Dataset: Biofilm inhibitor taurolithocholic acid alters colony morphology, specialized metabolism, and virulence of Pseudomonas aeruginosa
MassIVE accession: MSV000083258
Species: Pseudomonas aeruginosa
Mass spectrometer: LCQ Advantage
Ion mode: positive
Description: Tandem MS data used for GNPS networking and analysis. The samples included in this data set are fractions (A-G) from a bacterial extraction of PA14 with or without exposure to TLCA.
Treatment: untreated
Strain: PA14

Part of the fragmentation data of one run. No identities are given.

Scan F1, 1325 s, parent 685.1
#Product m/z;relative abundance
224.5;11
238.6;37
251.2;16
252.5;20
269.0;29
284.6;31
294.5;19
298.3;22
299.0;26
300.0;13
325.0;23
326.1;14
340.8;45
342.2;50
354.8;122
355.7;24
356.8;43
358.5;663
359.6;144
362.0;10
370.9;20
371.8;16
372.5;98
373.5;32
386.3;25
390.0;35
414.8;10
428.8;1000
429.8;353
444.7;17
446.4;24
447.4;24
460.6;89
489.4;36
666.4;28

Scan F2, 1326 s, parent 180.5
#Product m/z;relative abundance
119.9;213
120.9;48
122.8;123
147.7;97
162.8;1000
166.7;70

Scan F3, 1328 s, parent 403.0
#Product m/z;relative abundance
156.8;47
166.7;19
176.9;13
184.8;28
212.7;46
216.7;45
246.0;27
258.0;11
258.9;15
268.7;99
271.8;16
272.7;235
327.9;29
328.7;1000
360.9;184
370.5;19
371.1;12
384.8;42
388.6;49
398.4;11

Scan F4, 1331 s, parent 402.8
#Product m/z;relative abundance
128.8;22
138.8;12
184.7;25
212.5;116
216.3;30
217.0;24
258.8;33
268.5;159
271.7;16
272.7;323
286.7;25
300.2;14
328.1;92
328.7;1000
360.7;180
373.9;14
374.7;15
384.9;28
388.4;19

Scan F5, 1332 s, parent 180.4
#Product m/z;relative abundance
116.5;87
118.7;261
120.9;133
123.7;87
134.7;188
147.8;69
152.4;58
162.6;1000

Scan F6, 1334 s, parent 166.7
#Product m/z;relative abundance
73.6;122
74.7;70
105.0;111
119.9;187
120.7;52
124.9;31
131.5;136
133.5;71
134.7;1000
136.1;25
138.5;28
147.5;58
148.9;449
150.9;239
151.7;340
152.6;861
166.6;404

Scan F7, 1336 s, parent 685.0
#Product m/z;relative abundance
206.9;13
238.6;35
241.2;38
266.9;20
268.9;20
280.9;16
284.5;33
285.7;43
298.7;38
312.7;13
325.1;70
326.1;14
341.0;12
354.8;164
356.2;46
357.3;28
358.5;624
359.5;185
371.0;40
372.0;31
372.7;131
373.4;39
386.6;37
428.8;1000
429.8;314
432.8;23
444.8;68
446.7;26
447.3;10
460.5;36
569.5;14
642.0;13
666.9;13
685.3;15

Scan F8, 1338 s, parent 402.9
#Product m/z;relative abundance
124.9;19
156.7;40
170.7;17
184.7;47
211.9;30
212.7;36
216.7;110
219.9;17
244.5;16
249.3;18
258.8;48
268.3;62
272.7;350
286.4;11
298.3;18
318.6;26
324.8;42
326.8;32
328.6;1000
360.7;304
374.1;11
375.0;19
384.3;44
385.0;61
385.9;119
388.3;68
395.7;53
396.4;31

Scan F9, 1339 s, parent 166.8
#Product m/z;relative abundance
71.6;79
74.4;180
105.1;255
107.0;78
119.9;743
120.9;57
124.8;72
134.8;667
137.7;24
148.8;1000
150.0;112
152.0;140
152.7;571
166.6;512

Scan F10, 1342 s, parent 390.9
#Product m/z;relative abundance
112.4;39
149.0;1000
163.0;50
166.7;547
180.7;32
260.4;158
278.7;582

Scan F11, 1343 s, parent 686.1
#Product m/z;relative abundance
238.3;26
243.0;28
245.4;63
267.6;25
270.9;61
282.9;112
284.9;106
286.0;47
298.6;80
300.5;33
316.4;29
325.1;37
326.8;43
342.6;39
343.6;36
355.0;102
356.7;62
357.5;59
358.4;343
359.4;249
360.5;446
372.2;101
372.8;60
373.6;70
374.6;94
388.5;34
391.8;91
425.2;49
428.9;663
429.8;1000
430.8;708
444.7;52
462.2;102
496.1;27
504.9;37
570.2;51

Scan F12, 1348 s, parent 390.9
#Product m/z;relative abundance
112.6;45
149.0;1000
163.1;27
166.7;419
180.7;26
258.0;12
260.3;124
278.7;593

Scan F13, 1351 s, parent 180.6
#Product m/z;relative abundance
98.8;52
106.5;127
145.1;151
148.8;57
152.1;67
161.7;73
162.9;1000
164.0;54
165.5;12
166.5;91
180.6;109

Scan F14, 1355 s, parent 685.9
#Product m/z;relative abundance
224.4;17
266.9;17
270.0;17
282.8;31
284.4;48
298.5;74
302.0;17
325.1;44
327.2;40
338.1;20
341.2;98
342.6;33
354.7;101
355.8;94
357.0;41
358.3;467
359.5;491
360.4;153
370.9;58
372.5;119
373.6;28
390.2;29
392.3;15
428.8;443
429.8;1000
430.8;164
445.7;83
447.5;37
460.0;49
461.4;97
462.6;16
570.5;17
582.2;20
651.7;52
667.1;21
686.1;20

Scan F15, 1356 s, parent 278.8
#Product m/z;relative abundance
113.9;57
133.0;50
148.9;816
166.6;1000
203.8;405
204.6;904
218.2;93
222.9;196
231.7;97
236.0;75
246.7;361
250.6;258
251.9;116
260.6;126
264.6;103
276.3;52
278.9;505

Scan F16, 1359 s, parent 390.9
#Product m/z;relative abundance
112.0;22
112.6;24
149.0;1000
163.0;36
165.8;25
166.7;646
180.6;26
260.4;170
278.0;36
278.7;552

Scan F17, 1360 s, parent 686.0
#Product m/z;relative abundance
235.7;55
238.5;27
256.1;27
269.0;89
284.6;46
285.7;18
286.5;20
299.5;78
312.8;20
324.9;19
325.8;29
327.2;39
341.6;84
354.8;150
355.9;122
356.8;55
358.4;653
359.6;482
360.5;192
361.5;32
372.6;143
373.8;74
374.7;29
381.0;21
418.5;29
427.8;28
428.9;473
429.9;1000
430.8;479
446.0;25
446.6;18
447.7;48
461.0;63
461.8;25
489.9;20
564.7;24

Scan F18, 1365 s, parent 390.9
#Product m/z;relative abundance
112.4;18
149.0;1000
163.1;21
165.9;10
166.7;517
180.7;47
256.6;13
260.4;188
278.0;42
278.7;646
365.2;10

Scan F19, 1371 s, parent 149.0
#Product m/z;relative abundance
75.9;70
92.9;71
101.9;133
105.8;69
106.7;112
115.9;41
116.6;1000
120.9;33
130.7;19
134.6;581
135.7;14
148.7;616

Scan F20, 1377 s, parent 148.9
#Product m/z;relative abundance
102.0;39
102.6;46
105.2;46
106.6;44
116.6;1000
129.8;174
130.6;110
134.6;187
148.8;256

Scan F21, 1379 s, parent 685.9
#Product m/z;relative abundance
224.6;50
238.9;30
242.8;20
269.0;86
282.4;18
283.8;28
284.6;33
298.7;39
300.0;41
317.6;17
341.8;43
343.0;59
355.0;127
355.9;156
357.8;48
358.7;374
359.6;386
360.5;20
371.0;21
371.9;28
372.8;101
373.8;51
384.5;31
385.9;32
387.0;71
428.9;644
429.9;1000
430.8;127
444.6;25
447.0;89
451.2;28
461.6;64
484.6;22
595.4;17
643.0;18
651.6;32

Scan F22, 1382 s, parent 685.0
#Product m/z;relative abundance
224.7;28
238.5;21
252.5;15
266.8;23
282.8;15
284.7;84
285.7;13
294.7;12
298.6;45
313.8;12
325.1;45
341.0;15
341.8;22
342.6;31
354.8;105
356.0;57
356.7;22
357.7;104
358.5;497
359.6;104
370.8;26
372.4;107
373.7;32
386.9;17
428.8;1000
429.8;156
446.3;33
460.5;39
461.5;14
562.7;16

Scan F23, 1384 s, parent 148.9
#Product m/z;relative abundance
84.7;44
101.6;26
104.9;86
116.5;1000
129.8;55
131.5;18
132.7;76
134.5;368
148.7;180

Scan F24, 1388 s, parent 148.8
#Product m/z;relative abundance
72.3;37
72.9;16
92.9;31
101.6;35
102.7;28
116.6;1000
120.6;99
130.0;266
134.0;48
134.6;676
148.8;87

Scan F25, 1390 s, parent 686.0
#Product m/z;relative abundance
239.6;33
266.8;22
268.4;38
271.0;24
281.1;47
284.8;71
285.6;51
286.7;29
298.5;34
299.8;33
325.8;27
327.2;79
354.9;58
355.9;104
357.2;109
358.4;743
359.5;471
360.5;150
371.9;45
372.6;63
373.5;96
374.6;59
387.6;31
404.3;22
422.4;66
428.3;33
428.9;668
429.8;1000
430.8;403
444.7;46
446.1;28
460.4;66
461.3;67
462.6;56
508.3;30
604.1;33

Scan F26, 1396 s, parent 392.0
#Product m/z;relative abundance
112.6;30
149.0;1000
150.0;61
162.9;56
166.8;549
180.8;32
184.6;18
259.0;29
260.3;210
277.7;40
278.7;801
279.6;47

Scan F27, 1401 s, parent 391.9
#Product m/z;relative abundance
112.6;92
120.9;13
149.0;1000
149.9;43
163.1;33
166.0;39
166.8;513
180.6;41
211.3;13
258.7;18
260.4;219
261.4;10
277.9;63
278.7;777
279.7;42

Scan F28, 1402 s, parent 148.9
#Product m/z;relative abundance
85.2;43
90.1;58
93.1;63
101.4;24
102.7;18
105.1;61
105.7;32
106.9;43
115.1;87
116.1;71
116.7;1000
130.1;33
130.8;114
134.6;457
148.8;127

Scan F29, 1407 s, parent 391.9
#Product m/z;relative abundance
112.7;23
149.0;1000
163.1;19
165.8;12
166.8;478
180.8;61
199.6;13
258.6;19
259.6;43
260.5;145
278.7;701
279.7;11

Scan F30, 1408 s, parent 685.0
#Product m/z;relative abundance
225.0;18
226.7;11
240.9;12
266.8;24
284.5;21
298.6;48
312.6;10
325.1;38
340.9;24
341.9;26
342.6;31
354.9;120
356.6;17
357.5;33
358.5;682
359.6;89
370.7;29
372.6;103
373.8;34
386.3;35
418.4;29
428.8;1000
429.9;154
444.6;23
460.5;57
488.6;29

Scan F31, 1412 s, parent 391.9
#Product m/z;relative abundance
112.6;47
149.0;1000
150.0;45
163.0;33
166.1;37
166.8;599
167.8;20
180.7;35
259.0;14
260.4;223
277.6;11
278.7;958
279.9;11

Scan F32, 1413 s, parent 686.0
#Product m/z;relative abundance
224.7;23
283.3;19
284.8;91
285.8;31
298.3;24
324.7;28
326.2;24
327.2;41
342.0;97
342.7;19
343.4;22
354.8;106
355.9;152
357.1;64
358.2;320
358.9;270
359.6;490
360.5;210
372.0;29
372.6;160
373.4;47
386.4;41
387.8;38
391.4;27
412.7;41
428.1;26
428.8;814
429.8;1000
430.7;243
431.3;23
445.9;50
447.2;47
459.7;36
460.5;63
461.6;107
573.9;22

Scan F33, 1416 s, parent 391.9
#Product m/z;relative abundance
112.1;11
112.8;60
149.0;1000
162.9;45
166.1;21
166.7;539
180.7;30
260.5;191
278.7;914

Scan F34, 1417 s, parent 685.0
#Product m/z;relative abundance
224.6;12
238.5;18
268.9;51
282.7;16
284.7;40
298.5;74
299.4;14
325.1;11
341.0;25
342.5;27
354.8;128
356.1;18
357.1;19
357.9;11
358.5;711
359.5;132
370.7;17
372.6;76
373.6;47
386.5;39
387.7;12
428.1;27
428.8;1000
429.9;211
431.2;10
445.2;20
459.9;66
460.6;81
461.4;15
488.9;15
560.5;13
685.2;11

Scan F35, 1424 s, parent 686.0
#Product m/z;relative abundance
238.4;22
252.7;25
267.1;55
268.8;18
282.6;17
284.7;81
285.8;30
295.9;26
298.7;91
312.5;18
324.9;28
341.0;33
342.3;63
354.7;58
355.9;58
357.3;88
357.9;85
358.6;590
359.6;395
360.6;173
372.6;164
373.4;44
374.5;85
387.4;25
388.4;18
389.2;19
404.9;23
428.9;615
429.8;1000
430.8;271
444.8;36
445.9;61
460.3;71
461.5;60
489.8;29
608.3;22

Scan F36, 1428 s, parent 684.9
#Product m/z;relative abundance
228.8;11
265.9;13
266.9;38
269.0;13
282.6;13
284.8;18
285.8;12
297.3;18
298.4;24
312.5;14
313.5;16
325.1;47
340.8;27
341.6;18
342.4;10
354.8;151
356.0;12
356.8;22
357.9;75
358.6;504
359.6;95
370.8;25
372.6;104
386.4;11
387.5;15
390.1;18
428.2;19
428.8;1000
429.8;120
444.9;17
459.0;26
460.5;43
461.2;13

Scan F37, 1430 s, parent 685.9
#Product m/z;relative abundance
224.8;18
238.3;58
239.9;22
267.2;21
269.0;39
269.8;47
271.2;28
284.7;57
326.2;30
327.1;21
328.5;18
340.9;56
341.8;49
343.3;22
344.5;24
354.9;152
355.8;214
357.9;239
358.6;568
359.6;439
360.5;172
371.5;28
372.6;134
373.7;74
374.6;35
386.5;34
387.7;32
390.5;48
428.9;448
429.9;1000
430.8;203
447.3;18
457.8;19
460.5;153
461.7;61
503.7;20

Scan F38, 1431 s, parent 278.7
#Product m/z;relative abundance
148.9;1000
166.5;204
204.6;480
251.0;36
258.1;134
260.8;126
278.9;233

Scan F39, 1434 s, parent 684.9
#Product m/z;relative abundance
224.7;10
238.4;16
266.8;11
284.7;20
294.8;17
298.5;30
300.0;22
325.4;11
326.5;12
340.9;13
342.1;16
354.9;91
355.9;22
357.6;43
358.5;617
359.5;113
370.9;18
372.1;50
372.9;61
373.6;22
386.5;17
390.4;20
428.1;15
428.8;1000
429.8;156
444.6;24
460.2;24
461.0;15

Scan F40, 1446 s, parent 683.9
#Product m/z;relative abundance
208.5;30
224.8;124
226.8;50
238.4;92
240.1;23
266.9;86
268.9;84
284.6;70
298.6;173
315.8;13
340.8;121
341.7;31
342.6;157
354.9;454
356.6;50
357.7;143
358.5;911
370.1;11
372.4;161
386.6;198
390.1;92
400.6;28
418.6;17
428.8;1000
460.3;84
488.5;23
597.4;28
651.2;67
681.0;92
